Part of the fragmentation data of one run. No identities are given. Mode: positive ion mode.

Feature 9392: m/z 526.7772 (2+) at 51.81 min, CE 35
[887.5020,100]
[562.2952,74]
[491.3497,62]
[735.5001,32]
[788.4078,27]
[444.2001,18]
[318.0807,7]
[247.0194,7]
[165.9460,6]
[638.3862,5]
[430.3635,4]
[534.3768,4]
[265.2388,4]
[503.8514,3]
[806.2780,3]
[935.5760,3]
[415.2457,2]

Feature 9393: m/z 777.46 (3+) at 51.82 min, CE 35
[1973.2229,100]
[737.8665,81]
[1106.3081,37]
[1049.3630,34]
[1050.1670,30]
[1971.8708,17]
[1962.4589,15]
[1997.8544,15]
[944.4052,12]
[1948.2654,12]
[1983.4270,11]
[1981.4122,11]
[1987.4441,11]
[1996.7084,9]
[1865.9270,9]
[1966.5232,9]
[1885.1383,8]
[1965.1243,8]
[1988.2313,8]
[700.2885,7]
[1943.5878,7]
[1991.8011,6]
[1869.1501,6]
[1993.1263,6]
[1946.8820,6]
[1989.6825,5]
[1895.1659,5]
[1977.6521,5]
[1982.2921,4]
[1176.5505,4]
[739.9117,4]
[1998.8235,4]
[1789.7589,4]
[945.2514,4]
[1985.2272,4]
[732.1920,3]

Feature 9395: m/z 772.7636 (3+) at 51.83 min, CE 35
[1900.4500,100]
[1992.9417,70]
[1989.6031,66]
[1977.1868,64]
[1926.0383,49]
[1995.1896,42]
[1999.7408,37]
[1892.8412,34]
[1996.8170,34]
[1956.8207,27]
[1974.7961,24]
[1962.8009,20]
[1965.7692,19]
[723.0021,18]
[1993.7748,18]
[1943.4794,17]
[1978.5608,17]
[630.3441,16]
[1259.7626,15]
[1947.7200,15]
[1972.9104,14]
[1950.7278,13]
[1968.8058,13]
[1895.8671,13]
[1884.1588,12]
[1988.3370,11]
[1839.8243,10]
[1955.8776,10]
[1916.9363,9]
[1939.0153,8]
[1984.2440,8]
[1914.6886,8]
[1975.7137,8]
[908.5252,8]
[1946.3312,8]
[1991.7633,7]

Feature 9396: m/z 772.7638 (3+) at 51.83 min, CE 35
[1993.4076,100]
[1949.6527,52]
[1958.9091,35]
[1985.9047,34]
[1971.7360,33]
[1888.7108,28]
[1963.7889,22]
[1967.1688,20]
[1933.2626,19]
[1944.1417,18]
[1891.0099,17]
[1961.0116,17]
[1965.4822,15]
[1874.0341,15]
[1946.4130,14]
[1914.2307,13]
[1975.6217,13]
[1875.1261,13]
[1996.7678,12]
[1998.3668,12]
[1978.2201,11]
[1989.2302,11]
[1977.0157,11]
[1969.4714,11]
[1987.3246,10]
[1761.1199,10]
[1921.8766,10]
[1934.3733,10]
[1964.6429,9]
[1991.0808,9]
[1939.6576,8]
[1959.9363,8]
[1988.2860,8]
[1954.0989,7]
[1972.7673,7]
[1999.4601,7]

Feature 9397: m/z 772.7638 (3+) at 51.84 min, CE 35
[723.0953,100]
[630.4764,90]
[1259.7123,44]
[1057.6106,43]
[908.5811,28]
[1998.9055,18]
[1084.2194,18]
[1991.5463,14]
[921.6722,13]
[1058.7249,12]
[580.9010,12]
[1997.9940,12]
[1972.0099,11]
[475.2964,11]
[583.4530,10]
[1959.2698,10]
[1988.2670,10]
[1993.4202,9]
[1260.7328,9]
[1160.6454,8]
[809.4869,7]
[725.0345,6]
[1956.6910,6]
[1994.6749,6]
[454.8812,6]
[1919.5443,5]
[1980.5626,5]
[1044.9822,5]
[1955.5826,5]
[1986.4832,5]
[713.8944,5]
[1156.7317,4]
[1032.5923,4]
[1930.8048,4]
[857.6733,4]
[621.3542,4]

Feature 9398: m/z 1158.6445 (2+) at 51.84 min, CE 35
[1975.7797,100]
[1954.6783,46]
[1961.5214,33]
[1999.4838,32]
[1994.5250,27]
[1986.6942,26]
[1963.5128,22]
[1980.9442,21]
[1990.2429,19]
[1947.4250,18]
[1962.8650,17]
[1977.6498,13]
[1915.3531,13]
[1995.6617,11]
[1946.6785,11]
[1970.8523,10]
[1935.3308,8]
[1973.5491,7]
[1866.0803,7]
[1955.7860,7]
[1890.5302,7]
[1967.0597,7]
[1949.2828,6]
[1848.7802,6]
[1818.4314,6]
[1993.1008,6]
[1937.2875,5]
[1970.0432,5]
[1998.0945,5]
[1928.9431,5]
[1952.3176,5]
[1940.7498,5]
[1948.3007,5]
[1886.0051,5]
[1985.0607,5]
[1979.0530,5]

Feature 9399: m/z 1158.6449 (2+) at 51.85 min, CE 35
[1933.8561,100]
[1998.3746,74]
[1957.5367,34]
[1989.6018,32]
[1992.9265,28]
[1931.6301,26]
[1908.6644,22]
[1987.0808,16]
[1988.8763,16]
[1943.5139,15]
[1992.2576,12]
[1986.4310,12]
[1936.8738,11]
[1954.3431,9]
[1985.7454,8]
[1956.2278,8]
[1965.1254,7]
[1971.1366,7]
[1807.7999,7]
[1996.2771,7]
[1944.7682,6]
[1940.5201,6]
[1929.0740,6]
[1972.7000,6]
[1931.0133,6]
[1949.4661,6]
[1999.2643,6]
[1961.8417,6]
[1923.3378,6]
[1772.8087,6]
[1874.2350,5]
[1009.5741,5]
[1008.7247,5]
[1935.2347,5]
[1140.6926,5]
[1892.5863,5]

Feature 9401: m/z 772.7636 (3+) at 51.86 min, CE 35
[1976.6696,100]
[1998.4788,77]
[1973.2723,76]
[1986.9122,64]
[1995.6663,54]
[1967.1244,47]
[1996.6057,42]
[1949.2650,34]
[1965.4310,32]
[1932.0363,32]
[1951.3137,26]
[1953.5570,25]
[1922.7963,20]
[1948.5289,19]
[1997.4203,17]
[1990.6638,16]
[1992.9313,15]
[1989.9664,14]
[1942.1951,13]
[1980.1814,13]
[1988.9670,12]
[1937.3464,11]
[1929.8363,11]
[1957.2157,10]
[1835.4532,10]
[1935.6215,10]
[1994.0245,9]
[1902.4226,8]
[1921.3411,8]
[1927.3102,8]
[1962.5602,8]
[1966.2428,8]
[1982.3278,8]
[1925.9120,8]
[1981.2260,8]
[1985.4832,8]

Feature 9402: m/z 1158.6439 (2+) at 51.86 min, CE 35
[1991.8903,100]
[1969.7802,88]
[1990.8243,69]
[1875.8616,64]
[1984.7645,60]
[1952.2244,58]
[1910.6044,58]
[1931.9491,55]
[1963.2357,50]
[1988.0486,44]
[1957.7128,42]
[1978.8168,40]
[1998.0265,37]
[1994.4128,34]
[1919.9847,31]
[1980.1561,31]
[1259.5698,30]
[1954.0315,30]
[1057.7618,28]
[1973.5139,27]
[1966.2072,25]
[1930.2611,23]
[1009.6508,21]
[1933.7166,21]
[1964.2750,19]
[1912.8514,19]
[1985.9608,19]
[1947.6483,17]
[1987.1176,16]
[1999.2449,15]
[1914.9501,15]
[1902.2576,14]
[1989.4589,12]
[1895.6229,12]
[1971.7209,11]
[1975.5834,10]

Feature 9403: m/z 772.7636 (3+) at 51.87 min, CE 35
[723.0801,100]
[630.4304,83]
[1057.6333,45]
[1259.6477,43]
[908.5176,33]
[1084.2083,28]
[1991.2224,15]
[580.7642,15]
[809.5244,13]
[1260.7616,13]
[1160.7412,12]
[475.2589,12]
[583.3221,11]
[921.3967,10]
[1928.7555,9]
[1058.6083,9]
[690.1525,8]
[909.6075,8]
[1913.6565,8]
[724.0016,7]
[1947.2087,7]
[1852.0325,6]
[1032.5806,6]
[1996.5847,5]
[1936.4519,5]
[1975.0192,5]
[621.6034,5]
[1917.9421,5]
[1985.1736,4]
[1992.0842,4]
[1964.2864,4]
[1998.0248,4]
[1061.6589,4]
[970.5535,4]
[454.8307,4]
[1972.2991,4]

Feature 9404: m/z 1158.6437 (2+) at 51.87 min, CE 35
[1997.7504,100]
[1969.5868,82]
[1995.4379,78]
[1992.9301,60]
[1989.0753,59]
[1977.1361,53]
[1008.4929,38]
[1939.1564,35]
[1937.7328,35]
[1991.7045,31]
[1955.0289,29]
[1919.4158,27]
[683.6015,24]
[1925.5634,22]
[1924.6902,20]
[1903.0424,20]
[1996.2694,17]
[1941.8295,16]
[1951.1316,15]
[1946.7693,14]
[1994.2084,13]
[1854.8331,12]
[1970.3344,10]
[1058.7883,10]
[1009.5840,10]
[1893.7761,10]
[682.7703,9]
[1907.7487,9]
[1967.1532,9]
[1945.5969,9]
[1141.1941,8]
[1965.5289,8]
[1897.0006,7]
[1979.1511,7]
[1999.4113,7]
[1882.8405,7]

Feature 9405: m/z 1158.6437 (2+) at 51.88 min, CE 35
[1259.6083,100]
[1057.5968,67]
[1969.3221,66]
[1260.7603,61]
[1972.1511,53]
[1997.5597,51]
[1966.0612,46]
[1058.6145,44]
[1009.3878,42]
[1956.2659,36]
[1991.7955,33]
[1953.7122,33]
[1912.7338,27]
[1989.8607,27]
[1916.4088,25]
[1945.1842,25]
[1879.5536,22]
[1978.3029,21]
[1996.2457,21]
[1894.3837,19]
[1977.3097,18]
[1975.1256,17]
[1241.8005,16]
[1999.6647,15]
[683.4236,12]
[1970.7589,12]
[682.3940,12]
[1084.4473,11]
[684.4370,11]
[1143.8214,10]
[1143.1021,10]
[1986.9645,10]
[1010.3831,10]
[1938.4308,9]
[1861.9211,9]
[962.7042,9]

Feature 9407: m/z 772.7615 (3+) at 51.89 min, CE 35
[1991.7843,100]
[1980.1859,67]
[1955.3649,53]
[1953.3225,37]
[1981.6456,35]
[1904.3258,33]
[1960.4718,24]
[1869.0294,23]
[1970.5502,22]
[1965.5789,17]
[1978.5651,16]
[1962.6882,11]
[1902.8512,11]
[1996.6071,10]
[1966.2745,9]
[1900.9430,9]
[1998.0355,7]
[1951.0560,7]
[1959.3596,6]
[1945.9723,6]
[1928.7164,6]
[1985.9142,6]
[1977.3031,5]
[1995.2697,5]
[1841.3419,5]
[1982.7654,5]
[1974.0667,4]
[1937.9329,4]
[1993.2452,4]
[1931.3497,4]
[1961.8279,4]
[1979.4677,4]
[1939.6292,4]
[1833.9929,3]
[1887.2946,3]
[1888.5875,3]

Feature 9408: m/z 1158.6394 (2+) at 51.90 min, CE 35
[1880.6101,100]
[1954.1964,96]
[1912.3024,94]
[1008.5024,67]
[1966.7247,62]
[1952.4104,56]
[1900.1311,50]
[1988.6935,46]
[683.5730,38]
[1998.2848,36]
[1997.5265,36]
[1009.7561,35]
[1992.3123,34]
[1843.7755,34]
[1967.7102,31]
[1993.3860,30]
[1963.2086,30]
[682.5938,29]
[1971.6449,27]
[1975.8068,23]
[1973.2781,23]
[1995.1312,23]
[1996.5466,21]
[1929.9050,19]
[961.5471,18]
[1965.2161,17]
[1979.3488,15]
[1920.9625,15]
[1974.0189,14]
[1955.1483,13]
[1987.7252,13]
[1937.9047,12]
[1805.3451,12]
[1947.8781,12]
[1859.7308,10]
[1058.6219,10]

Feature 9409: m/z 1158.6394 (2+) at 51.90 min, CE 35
[1259.6619,100]
[1057.5930,99]
[1260.7098,57]
[1058.6067,42]
[1241.6505,17]
[1976.0432,16]
[1971.6561,16]
[1084.3766,15]
[1242.5352,14]
[1009.6431,12]
[1986.4742,12]
[682.3875,11]
[1842.8993,11]
[1841.9152,10]
[1970.5441,10]
[684.3938,9]
[1143.6119,9]
[683.4523,8]
[1981.7809,8]
[1008.8113,7]
[1075.3748,7]
[1142.5872,6]
[1934.6810,6]
[1961.6068,6]
[1960.3674,6]
[1007.5287,6]
[1957.3627,6]
[1140.8562,6]
[1984.3347,6]
[1872.2606,5]
[475.2038,5]
[1946.1825,5]
[1921.6947,4]
[1059.5442,4]
[1859.2540,4]
[1715.1417,4]

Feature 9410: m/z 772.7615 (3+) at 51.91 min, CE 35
[723.1434,100]
[630.4439,72]
[1057.6157,40]
[1259.6578,34]
[908.5967,24]
[1058.5598,15]
[1084.0356,15]
[580.7459,14]
[1260.6989,10]
[475.3151,10]
[1084.7209,9]
[583.5283,9]
[922.0248,8]
[1160.6700,8]
[1998.2191,7]
[921.3056,6]
[1032.6702,6]
[1965.4628,6]
[690.0632,5]
[809.4729,5]
[909.5532,5]
[1996.9335,4]
[1033.9912,4]
[1994.0990,4]
[1992.3640,3]
[1156.5319,3]
[725.0760,3]
[724.1388,3]
[529.2042,3]
[1061.5034,3]
[1977.6520,3]
[682.4251,3]
[621.7141,3]
[716.6916,3]
[1976.2751,3]
[912.6353,3]

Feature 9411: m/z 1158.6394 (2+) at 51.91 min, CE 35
[1260.7113,100]
[1058.5192,83]
[1259.6337,70]
[1057.5342,58]
[1963.8773,44]
[1960.9689,43]
[1953.0583,36]
[1261.8743,35]
[1996.4694,35]
[1059.5679,26]
[1242.8193,20]
[1241.6190,15]
[1997.2916,14]
[1995.6946,13]
[1968.9635,12]
[1084.3760,12]
[1075.9138,11]
[1085.0542,10]
[1008.8994,10]
[1142.6012,10]
[1984.2493,10]
[1998.4103,10]
[1980.9392,9]
[1947.5535,8]
[1843.9247,8]
[1900.8372,8]
[1985.3644,8]
[1940.8182,8]
[1939.3884,8]
[908.8461,8]
[1969.7584,8]
[1950.4073,7]
[1980.1859,7]
[1143.7012,7]
[1962.3644,7]
[1009.6479,7]

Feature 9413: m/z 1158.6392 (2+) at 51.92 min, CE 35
[1259.6948,100]
[1057.6304,94]
[1260.7037,81]
[1058.5597,49]
[1991.6863,20]
[1009.5481,14]
[1242.8005,13]
[1842.9364,12]
[683.5549,11]
[1007.5557,11]
[1241.7512,10]
[1889.1863,10]
[1084.6667,10]
[682.4763,9]
[1142.9106,8]
[1143.7848,8]
[1953.0955,8]
[1714.8678,7]
[1008.4885,7]
[1782.8402,6]
[1988.9249,6]
[1958.1542,6]
[1452.7133,6]
[684.5202,6]
[1987.7786,5]
[1075.5205,5]
[1714.0214,4]
[909.7704,4]
[1960.5250,4]
[865.5016,4]
[1998.3490,4]
[1841.9015,4]
[1825.0111,4]
[1987.0660,3]
[1126.7261,3]
[1893.2649,3]

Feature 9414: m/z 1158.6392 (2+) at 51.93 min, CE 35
[1260.7122,100]
[1259.6777,95]
[1057.5999,87]
[1058.5962,86]
[1981.4132,35]
[1985.4059,32]
[1986.8639,21]
[1984.2737,20]
[1084.4895,17]
[1143.6661,14]
[1843.1307,14]
[1242.7571,14]
[1241.7700,13]
[1956.9856,11]
[1988.8567,9]
[1842.1810,9]
[1916.6238,9]
[1978.9125,9]
[1936.5598,8]
[1987.6345,7]
[682.6313,7]
[1996.3273,7]
[1995.4847,7]
[1950.0930,7]
[1085.1742,6]
[1007.7513,6]
[1075.7439,6]
[1009.6578,6]
[1059.6511,5]
[908.6592,5]
[1888.9459,5]
[1243.8531,5]
[1062.7363,5]
[1975.9418,5]
[1992.0071,5]
[683.5005,4]

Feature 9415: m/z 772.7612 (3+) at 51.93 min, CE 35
[723.3091,100]
[630.5482,58]
[1259.6615,22]
[1057.6055,21]
[1260.7128,19]
[1084.5913,16]
[1058.6792,16]
[921.9315,14]
[908.6086,13]
[1996.7424,11]
[1083.9648,8]
[1958.5460,7]
[580.8604,6]
[909.6097,6]
[475.3210,5]
[583.3887,5]
[921.2513,5]
[725.1216,4]
[1160.5745,4]
[454.9769,4]
[809.5182,4]
[1161.6667,4]
[581.5740,3]
[1986.6930,3]
[529.2632,3]
[1034.4725,3]
[1032.6694,3]
[1969.9518,3]
[1966.2444,2]
[857.6678,2]
[529.9511,2]
[1991.7968,2]
[1033.7803,2]

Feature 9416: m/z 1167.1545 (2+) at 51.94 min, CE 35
[1995.2445,100]
[1877.5785,95]
[1984.2694,71]
[1982.2761,67]
[1970.9406,61]
[1890.7125,52]
[1978.6808,46]
[1990.4723,40]
[1944.4128,35]
[1964.2053,34]
[1953.5167,31]
[1969.0651,30]
[1942.2203,24]
[1955.8381,24]
[1108.3411,24]
[1987.0236,22]
[1983.5237,18]
[1989.2841,18]
[1981.6241,14]
[1999.1534,14]
[1051.7441,13]
[1949.4070,12]
[1679.4117,12]
[1922.6583,11]
[1948.1907,11]
[900.9655,10]
[1966.9962,10]
[1957.1979,10]
[1233.7443,9]
[1925.9926,9]
[867.3990,9]
[1992.6102,9]
[1269.0891,8]
[1958.4036,8]
[1969.8995,8]
[1466.7728,7]

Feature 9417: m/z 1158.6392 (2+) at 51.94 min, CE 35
[1999.7961,100]
[1142.6589,30]
[1143.5527,27]
[1990.8717,16]
[1951.1873,12]
[1944.6414,11]
[1939.9266,10]
[1976.6344,10]
[1059.6370,8]
[1125.3894,7]
[1260.8650,7]
[1058.6177,7]
[1966.7906,6]
[1261.8663,6]
[682.5078,5]
[1141.8933,5]
[1972.6417,5]
[1894.1207,5]
[1259.8206,4]
[1994.7209,4]
[1970.2078,4]
[1991.6169,4]
[1998.8251,4]
[1010.6514,4]
[1116.6359,4]
[1262.8079,4]
[1980.0641,3]
[1989.2438,3]
[1962.8308,3]
[1995.5868,3]
[1057.5354,3]
[1985.5018,3]
[1126.5139,2]
[683.5015,2]
[1008.5999,2]
[1060.6436,2]

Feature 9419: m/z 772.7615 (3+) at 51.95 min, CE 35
[723.2836,100]
[630.5096,52]
[1057.5820,33]
[1259.7140,28]
[1976.3636,20]
[908.5444,18]
[921.7518,17]
[1260.7344,16]
[1084.6705,15]
[1084.0366,14]
[1949.5729,12]
[580.9695,12]
[1058.6188,12]
[909.5964,9]
[475.3557,9]
[1924.5769,8]
[583.3516,8]
[1939.8898,7]
[809.5321,6]
[1160.7662,5]
[1034.5732,5]
[1032.6116,3]
[690.2895,3]
[1964.2996,3]
[1833.8539,3]
[1972.1849,3]
[1977.4965,3]
[724.6622,3]
[1998.8817,2]
[454.8782,2]
[631.4794,2]
[1161.7595,2]
[1965.3724,2]
[1242.7205,2]
[1033.5603,2]
[810.5869,2]

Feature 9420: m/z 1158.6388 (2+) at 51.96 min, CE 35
[1260.6884,100]
[1057.5680,69]
[1259.6987,68]
[1058.5471,54]
[1996.8019,51]
[1959.8773,34]
[1977.8790,18]
[1970.9158,16]
[1241.7465,15]
[1983.1083,15]
[1842.9249,13]
[1988.6218,13]
[1242.7513,13]
[1990.7292,11]
[1084.5806,11]
[1261.6656,11]
[1983.9626,11]
[1075.7562,10]
[1985.2308,9]
[1980.3455,9]
[1007.7816,8]
[1143.5863,8]
[683.5015,7]
[1059.6357,6]
[682.4334,6]
[1141.1111,6]
[908.5355,5]
[1714.8781,5]
[684.7529,5]
[1125.7031,5]
[909.6161,5]
[1890.7634,5]
[1256.6010,5]
[1953.4281,5]
[475.3289,4]
[1255.5659,4]

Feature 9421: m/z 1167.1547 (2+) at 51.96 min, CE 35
[1925.2802,100]
[1983.1349,80]
[1962.9315,53]
[1953.1122,50]
[1989.7167,48]
[1967.7947,46]
[1900.9982,46]
[1944.2792,31]
[1991.7751,27]
[1933.6570,27]
[1987.6051,25]
[1999.8419,23]
[1980.5741,20]
[1107.9789,20]
[1970.6884,17]
[1903.3229,17]
[1907.7533,16]
[1051.5588,15]
[1949.8080,15]
[1999.0021,14]
[1946.6564,13]
[1921.7019,13]
[1936.0433,12]
[1995.8651,12]
[1917.7200,11]
[1941.7760,11]
[1826.2820,10]
[1897.3258,9]
[1975.6935,8]
[1974.9584,7]
[1986.2159,7]
[1820.8993,7]
[1954.0505,7]
[1587.9849,7]
[1434.2728,6]
[1781.9384,6]

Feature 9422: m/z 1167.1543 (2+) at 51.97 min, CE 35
[1967.9115,100]
[1107.5511,83]
[1984.1200,70]
[1976.1912,69]
[1051.0559,33]
[1999.0966,31]
[1464.9976,26]
[1937.0011,25]
[1970.8992,21]
[1050.0249,21]
[1154.8866,18]
[1831.2216,17]
[1979.5022,16]
[1466.2528,16]
[1875.6481,15]
[1259.6241,15]
[1958.7999,15]
[1982.4246,14]
[1970.1409,14]
[1156.7697,14]
[1463.9122,12]
[1155.8762,12]
[1947.5061,12]
[1863.2975,12]
[1972.6117,12]
[1980.7855,11]
[1063.5973,11]
[1890.3275,11]
[1588.1359,10]
[1722.3815,10]
[1073.5747,10]
[1954.0995,10]
[1996.8972,10]
[1878.8702,10]
[1993.4081,9]
[1966.3479,9]

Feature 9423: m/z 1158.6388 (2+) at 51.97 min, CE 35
[1142.6968,100]
[1143.7472,99]
[1981.4949,89]
[1975.9788,43]
[1998.6882,34]
[1125.6683,28]
[1968.2400,25]
[1916.6542,22]
[1851.3998,20]
[1997.6091,20]
[1999.8846,20]
[1969.1877,18]
[1994.6921,18]
[1986.5192,17]
[1982.8240,16]
[1972.2885,16]
[1132.7236,14]
[1956.2815,13]
[1925.9391,13]
[1987.2020,12]
[933.4778,12]
[1927.7716,11]
[1962.9723,11]
[1260.6130,11]
[1955.1075,11]
[1116.8226,11]
[1934.7584,9]
[1031.4377,8]
[1059.7405,8]
[1975.1447,8]
[1009.2279,8]
[1958.9401,8]
[1988.2449,8]
[683.4256,7]
[1946.3010,7]
[1262.5095,7]

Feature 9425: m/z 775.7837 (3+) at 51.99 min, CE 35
[736.8654,100]
[1048.1543,71]
[1104.6804,40]
[943.0883,16]
[1944.2277,11]
[699.1119,5]
[1983.1669,4]
[1959.9586,4]
[792.3492,4]
[1986.6370,4]
[1993.6085,3]
[865.5632,3]
[1955.2122,3]
[1899.0848,3]
[738.5529,3]
[941.1938,3]
[1231.1066,3]
[727.6336,3]
[1174.5415,2]
[1962.0448,2]
[1989.2014,2]
[795.7216,2]
[661.5474,2]
[1938.3033,2]
[1987.5051,2]
[1049.4580,2]

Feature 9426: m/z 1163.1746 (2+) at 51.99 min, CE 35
[1104.8000,100]
[1048.2743,98]
[1460.9766,75]
[1151.8210,70]
[1094.8291,35]
[1885.1414,35]
[865.3250,34]
[1583.9691,28]
[898.6792,28]
[1264.8215,27]
[1461.9767,22]
[1590.0092,21]
[1061.4534,17]
[1152.8058,17]
[1231.8264,16]
[1231.1187,16]
[1427.6588,15]
[1886.0585,13]
[1585.0917,12]
[943.3190,10]
[1034.5380,10]
[1590.9615,10]
[742.5854,9]
[1718.0187,9]
[1906.3092,9]
[1265.8611,9]
[1095.8723,9]
[1039.5203,8]
[1640.9020,8]
[736.3054,7]
[1428.7579,7]
[1883.3757,7]
[866.3948,7]
[1232.7450,6]
[441.4143,6]
[1054.3146,6]

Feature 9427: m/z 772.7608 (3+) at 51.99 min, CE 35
[723.2565,100]
[630.4841,57]
[1057.5857,35]
[1259.7257,34]
[1084.2527,33]
[908.5143,22]
[1987.5516,17]
[1058.6562,16]
[1260.7391,14]
[921.4993,10]
[583.3674,8]
[580.7722,7]
[1986.4879,7]
[1034.7806,7]
[1160.6990,7]
[475.2694,6]
[1968.1664,5]
[909.6323,5]
[1967.2473,5]
[922.2298,5]
[724.7426,5]
[529.4716,4]
[1970.0339,4]
[1926.8903,4]
[809.4168,4]
[1922.9915,4]
[970.5004,3]
[1161.6859,3]
[1045.1526,3]
[725.5077,3]
[857.5400,3]
[1032.7070,3]
[581.4067,3]
[690.2637,3]
[1033.6683,3]
[1998.1383,3]

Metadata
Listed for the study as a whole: food metagenome, blank sample
MS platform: LTQ-FT (Thermo Fisher Scientific)
Run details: organism: food metagenome; food: Yogurt
Title: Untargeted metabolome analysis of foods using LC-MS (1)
